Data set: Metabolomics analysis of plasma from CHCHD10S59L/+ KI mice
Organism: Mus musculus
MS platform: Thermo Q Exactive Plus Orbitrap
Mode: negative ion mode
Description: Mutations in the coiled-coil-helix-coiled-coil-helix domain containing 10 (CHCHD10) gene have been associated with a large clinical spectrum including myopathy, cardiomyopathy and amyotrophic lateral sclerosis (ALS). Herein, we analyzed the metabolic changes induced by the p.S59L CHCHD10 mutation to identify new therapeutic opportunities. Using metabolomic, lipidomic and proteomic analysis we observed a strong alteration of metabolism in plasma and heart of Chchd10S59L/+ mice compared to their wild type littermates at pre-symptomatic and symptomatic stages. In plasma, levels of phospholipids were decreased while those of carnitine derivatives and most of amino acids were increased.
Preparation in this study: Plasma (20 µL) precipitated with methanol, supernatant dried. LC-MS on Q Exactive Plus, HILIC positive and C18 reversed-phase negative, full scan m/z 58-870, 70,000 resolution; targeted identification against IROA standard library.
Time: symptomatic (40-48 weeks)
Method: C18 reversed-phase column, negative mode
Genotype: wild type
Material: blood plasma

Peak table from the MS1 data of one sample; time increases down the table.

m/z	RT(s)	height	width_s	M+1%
736.884	48	3.2e5	2	-
599.920	48	3.2e5	2	-
688.963	48	2.8e5	1	-
240.010	48	2.2e5	2	-
359.990	48	2.1e5	1	-
667.908	48	1.8e5	1	-
579.855	48	1.7e5	2	-
417.012	48	1.1e6	2	13
432.986	48	1.0e6	2	-
343.944	48	7.4e5	2	-
322.014	48	7.0e5	2	-
485.000	48	6.3e5	2	-
229.023	48	5.5e5	2	-
516.948	48	5.1e5	2	-
615.894	48	5.0e5	2	-
390.001	48	5.0e5	2	-
552.988	48	4.5e5	1	-
531.933	48	4.4e5	2	-
699.856	48	4.1e5	2	-
59.012	48	3.8e5	1	-
297.011	48	3.2e5	3	-
457.989	48	2.9e5	1	-
620.976	48	2.9e5	2	-
473.963	48	2.8e5	2	-
380.973	48	2.7e5	2	-
804.872	48	2.3e5	2	-
625.912	48	2.0e5	1	-
647.842	48	2.0e5	2	-
609.938	48	1.9e5	2	-
359.918	48	1.8e5	2	-
443.973	48	1.8e5	1	-
411.932	48	9.5e5	2	-
395.957	48	9.4e5	2	-
259.983	48	8.1e5	3	-
479.919	48	7.2e5	2	-
254.026	48	5.8e5	2	-
405.975	48	4.0e5	2	-
427.905	48	3.8e5	2	-
541.950	48	2.7e5	2	-
337.988	48	2.7e5	2	-
275.956	48	2.1e5	2	-
292.059	48	2.1e5	2	-
677.925	48	1.7e5	2	-
236.015	48	5.5e5	2	-
207.968	48	3.9e5	3	-
168.027	48	3.3e5	3	-
304.003	48	2.0e5	2	-
202.012	48	1.8e5	2	-
242.075	49	9.5e5	2	-
309.024	49	5.7e5	2	-
310.064	49	3.6e5	2	-
361.037	49	3.4e5	2	-
378.051	49	2.5e5	2	-
446.039	49	2.3e5	1	-
522.038	49	2.8e5	2	-
425.963	49	2.5e5	2	-
509.924	49	2.4e5	2	-
389.923	49	2.1e5	2	-
139.000	49	1.8e5	2	-
658.013	49	1.8e5	1	-
289.988	49	8.9e5	3	-
334.025	49	6.9e5	2	-
373.949	49	4.4e5	3	-
361.025	49	2.8e5	1	-
553.962	49	2.3e5	1	-
574.051	49	2.1e5	2	-
470.000	49	1.9e5	1	-
493.950	49	1.9e5	2	-
577.911	49	1.7e5	2	-
621.949	49	1.7e5	1	-
78.958	50	9.4e5	1	-
83.013	50	8.5e5	3	-
266.037	50	7.7e5	2	-
438.076	50	6.5e5	3	-
357.975	50	4.4e5	3	-
417.986	50	4.1e5	2	-
349.999	50	3.9e5	2	-
293.037	50	3.4e5	2	-
506.064	50	3.3e5	2	-
402.012	50	3.2e5	2	-
156.027	50	3.1e5	3	-
441.936	50	2.7e5	3	-
485.974	50	2.6e5	1	-
422.849	50	2.5e5	2	-
322.914	50	9.2e5	2	-
232.026	50	8.6e5	2	-
305.961	50	7.5e5	3	-
406.876	50	5.7e5	2	-
73.028	50	5.0e5	3	-
454.051	50	3.2e5	3	-
214.023	50	3.2e5	2	-
97.028	50	3.0e5	3	-
386.063	50	2.5e5	2	-
81.033	50	2.5e5	2	-
376.999	50	2.0e5	2	-
387.166	50	1.8e5	2	-
457.910	50	1.8e5	2	-
58.005	50	7.3e5	3	-
390.902	50	4.7e5	2	-
263.039	50	4.2e5	3	-
112.015	50	3.5e5	3	-
186.938	50	3.2e5	3	-
99.044	50	3.0e5	2	-
329.011	50	2.6e5	2	-
286.875	50	2.6e5	2	-
402.064	50	2.6e5	3	-
282.011	50	2.2e5	2	-
316.906	50	1.9e5	2	-
96.959	50	5.6e5	1	-
318.009	50	4.4e5	2	-
413.035	50	3.3e5	3	-
354.862	50	3.0e5	3	-
381.111	50	2.6e5	2	-
307.064	50	2.5e5	1	-
184.915	50	2.4e5	5	-
490.048	50	1.9e5	1	-
209.066	50	1.9e5	2	-
205.052	50	1.8e5	2	-
338.888	51	8.7e5	2	-
422.060	51	7.1e5	2	-
115.039	51	5.2e5	3	-
267.084	51	5.0e5	2	-
285.082	51	4.2e5	2	-
107.034	51	3.7e5	2	-
293.012	51	3.6e5	2	-
158.064	51	3.3e5	3	-
301.009	51	2.9e5	2	-
171.946	51	2.7e5	2	-
221.030	51	2.6e5	4	-
333.009	51	2.5e5	2	-
111.008	51	2.3e5	4	-
480.019	51	2.2e5	3	-
72.008	51	1.9e5	3	-
339.131	51	1.9e5	1	-
99.007	51	1.1e6	4	-
102.026	51	9.4e5	3	-
307.085	51	7.6e5	1	-
129.018	51	6.0e5	4	-
147.029	51	5.9e5	3	-
182.056	51	5.3e5	3	-
363.941	51	4.8e5	2	-
125.006	51	4.6e5	2	-
379.915	51	3.8e5	2	-
255.072	51	3.7e5	2	-
130.050	51	3.6e5	1	-
243.035	51	3.2e5	1	-
311.110	51	2.9e5	3	-
265.996	51	2.7e5	2	-
323.979	51	2.6e5	4	-
151.060	51	2.3e5	2	-
103.027	51	1.7e5	2	-
200.017	51	1.1e6	2	-
341.959	51	6.9e5	2	-
306.898	51	5.0e5	2	-
79.956	51	5.0e5	2	-
357.933	51	4.6e5	2	-
334.038	51	3.9e5	1	-
346.988	51	3.8e5	1	-
531.990	51	2.9e5	2	-
141.018	51	2.8e5	2	-
470.009	51	2.6e5	1	-
360.995	51	2.3e5	2	-
345.009	51	2.1e5	2	-
354.152	51	1.1e6	2	-
214.048	51	1.1e6	2	-
289.946	51	9.6e5	2	-
295.953	51	8.6e5	2	-
114.030	51	7.5e5	2	-
547.169	51	7.3e5	1	-
345.021	51	7.2e5	2	-
311.927	51	6.7e5	2	-
339.141	51	6.6e5	2	-
271.068	51	6.2e5	1	-
344.983	51	5.6e5	1	-
331.014	51	5.6e5	2	-
309.032	51	4.9e5	1	-
322.872	51	4.7e5	2	-
387.115	51	4.5e5	2	-
102.055	51	4.2e5	2	-
317.980	51	4.2e5	2	-
353.157	51	4.1e5	1	-
173.092	51	4.1e5	1	-
114.019	51	4.0e5	2	-
265.021	51	3.5e5	2	-
169.985	51	3.5e5	3	-
454.035	51	3.4e5	1	-
368.878	51	3.3e5	2	-
180.033	51	3.0e5	2	-
202.029	51	2.9e5	3	-
250.093	51	2.7e5	2	-
288.888	51	2.5e5	1	-
185.092	51	2.2e5	2	-
375.115	51	1.8e5	2	-
188.103	52	1.1e6	1	-
286.061	52	1.1e6	2	-
280.104	52	9.0e5	1	-
91.002	52	8.4e5	1	-
409.904	52	6.8e5	1	-
238.910	52	6.1e5	2	-
393.930	52	6.0e5	2	-
175.024	52	5.9e5	3	-
312.995	52	5.6e5	3	-
277.973	52	5.6e5	2	-
248.918	52	5.4e5	3	-
389.134	52	5.3e5	2	-
396.955	52	5.1e5	2	-
287.050	52	4.6e5	1	-
68.994	52	4.5e5	4	-
374.844	52	4.2e5	1	-
162.040	52	3.7e5	2	-
373.099	52	3.2e5	1	-
382.092	52	3.0e5	4	-
133.026	52	2.9e5	1	-
351.141	52	2.9e5	1	-
178.043	52	1.7e5	3	-
329.945	52	8.9e5	2	-
404.875	52	7.1e5	1	-
295.007	52	6.9e5	2	-
358.870	52	6.3e5	1	-
89.034	52	6.2e5	1	-
163.017	52	6.2e5	3	-
402.878	52	5.8e5	1	-
136.006	52	5.3e5	3	-
449.904	52	4.9e5	1	-
196.072	52	4.3e5	2	-
133.025	52	4.2e5	2	-
282.919	52	4.2e5	3	-
148.024	52	4.1e5	2	-
355.111	52	4.0e5	2	-
218.933	52	2.9e5	3	-
208.054	52	1.9e5	3	-
412.966	52	1.1e6	2	-
427.922	52	9.3e5	1	-
243.966	52	9.1e5	2	-
371.948	52	8.9e5	2	-
185.056	52	5.8e5	2	-
322.083	52	5.7e5	1	-
103.002	52	5.5e5	2	-
132.922	52	5.4e5	2	-
425.082	52	5.0e5	2	-
133.013	52	5.0e5	3	-
313.020	52	4.8e5	1	-
319.055	52	4.8e5	1	-
478.829	52	4.5e5	1	-
516.952	52	3.8e5	1	-
308.099	52	3.7e5	2	-
494.803	52	3.7e5	1	-
474.032	52	3.1e5	2	-
113.925	52	2.8e5	2	-
301.045	52	2.7e5	1	-
374.973	52	2.2e5	1	-
310.981	52	1.9e5	2	-
324.094	52	1.1e6	2	-
570.798	52	1.1e6	1	-
592.780	52	1.1e6	1	-
273.025	52	1.1e6	1	-
223.046	52	1.0e6	3	-
380.896	52	9.7e5	1	-
98.973	52	9.6e5	2	-
439.086	52	9.5e5	2	-
353.090	52	8.6e5	2	-
176.056	52	8.2e5	2	-
548.816	52	8.1e5	1	-
576.806	52	8.0e5	1	-
231.062	52	6.8e5	2	-
380.089	52	6.7e5	2	-
318.877	52	6.6e5	2	-
221.984	52	5.8e5	2	-
102.956	52	5.7e5	2	-
286.082	52	5.6e5	1	-
488.795	52	5.4e5	1	-
452.050	52	5.3e5	2	-
291.013	52	5.3e5	1	-
500.855	52	4.6e5	1	-
349.966	52	4.6e5	1	-
608.754	52	4.0e5	1	-
491.907	52	3.5e5	1	-
104.953	52	3.4e5	1	-
296.895	52	3.4e5	1	-
170.056	52	3.2e5	2	-
341.944	52	3.0e5	1	-
141.066	52	2.4e5	2	-
292.073	53	1.1e6	2	-
428.857	53	1.1e6	1	-
397.080	53	1.0e6	1	-
179.019	53	9.9e5	1	-
274.105	53	9.2e5	2	-
399.095	53	8.7e5	1	-
410.820	53	8.3e5	1	-
169.954	53	6.6e5	2	-
334.992	53	5.6e5	2	-
237.025	53	5.0e5	1	-
368.836	53	4.5e5	2	-
377.006	53	4.4e5	2	-
387.923	53	4.3e5	2	-
231.955	53	4.1e5	1	-
210.028	53	4.0e5	1	-
381.812	53	4.0e5	1	-
532.926	53	3.8e5	2	-
234.901	53	3.7e5	2	-
438.012	53	3.5e5	1	-
332.878	53	3.2e5	1	-
334.852	53	2.9e5	2	-
126.066	53	2.2e5	2	-
267.945	53	2.2e5	1	-
257.055	53	2.1e5	2	-
136.917	53	1.1e6	2	-
228.861	53	9.6e5	1	-
394.847	53	8.6e5	1	-
163.024	53	8.4e5	4	-
230.858	53	8.1e5	2	-
440.027	53	8.0e5	2	-
339.898	53	6.4e5	2	-
348.820	53	6.4e5	1	-
256.877	53	6.2e5	2	-
319.812	53	6.0e5	1	-
261.806	53	5.9e5	1	-
191.019	53	5.9e5	2	-
350.817	53	5.8e5	1	-
332.846	53	5.4e5	1	-
341.895	53	5.2e5	2	-
292.859	53	5.1e5	1	-
221.863	53	5.1e5	2	-
270.846	53	3.4e5	1	-
138.914	53	3.2e5	2	-
339.074	53	3.2e5	2	-
383.967	53	3.0e5	2	-
188.866	53	2.9e5	2	-
403.795	53	2.9e5	1	-
364.794	53	2.9e5	1	-
470.925	53	2.7e5	1	-
334.843	53	2.5e5	2	-
227.944	53	2.2e5	2	-
398.099	53	1.9e5	1	-
302.993	53	9.2e5	1	-
288.817	53	5.3e5	1	-
211.970	53	5.1e5	2	-
267.964	53	5.0e5	2	-
219.867	53	4.6e5	2	-
256.895	53	3.7e5	3	-
350.966	53	3.7e5	2	-
294.070	53	3.5e5	2	-
191.986	53	3.2e5	2	-
272.843	53	3.1e5	1	-
242.960	53	3.0e5	2	-
192.988	53	3.0e5	1	-
286.820	53	2.8e5	2	-
408.925	53	2.5e5	1	-
253.010	53	1.9e5	2	-
184.831	53	1.7e5	1	-
288.966	53	1.7e5	2	-
159.077	54	9.2e5	2	-
305.919	54	9.0e5	2	-
377.086	54	7.3e5	5	-
380.006	54	4.8e5	2	-
166.860	54	3.9e5	2	-
168.857	54	3.8e5	2	-
250.994	54	3.1e5	2	-
258.892	54	2.2e5	3	-
223.861	54	1.9e5	3	-
182.834	54	1.8e5	1	-
343.892	54	1.8e5	2	-
189.988	54	9.0e5	2	-
150.886	54	7.4e5	2	-
152.883	54	6.3e5	3	-
183.006	54	1.9e5	3	-
256.059	54	8.7e5	2	-
112.895	54	4.9e5	4	-
213.017	54	4.2e5	6	-
202.802	54	3.5e5	4	-
225.049	54	2.5e5	3	-
269.055	54	2.1e5	1	-
258.057	54	3.7e5	2	-
261.026	54	2.7e5	3	-
144.869	54	2.6e5	11	-
255.060	55	8.9e5	3	-
271.034	55	4.6e5	2	-
262.987	55	3.3e5	2	-
118.898	55	2.1e5	2	-
203.799	55	1.1e6	4	-
161.842	55	3.7e5	13	-
258.983	55	7.6e5	2	-
260.981	55	6.7e5	2	-
323.964	55	5.4e5	5	-
196.061	55	4.4e5	2	-
291.037	55	1.7e5	4	-
208.072	55	2.5e5	1	-
203.844	56	3.8e5	2	-
284.089	56	1.6e5	3	-
216.064	56	8.2e5	2	-
310.982	56	7.1e5	1	-
275.024	56	1.9e5	3	-
395.131	56	1.6e5	1	-
171.077	56	1.0e6	2	-
431.142	56	8.7e5	1	-
295.008	56	8.4e5	2	-
302.993	56	8.2e5	1	-
469.098	56	7.4e5	1	-
273.026	56	6.9e5	1	-
339.933	56	6.5e5	1	-
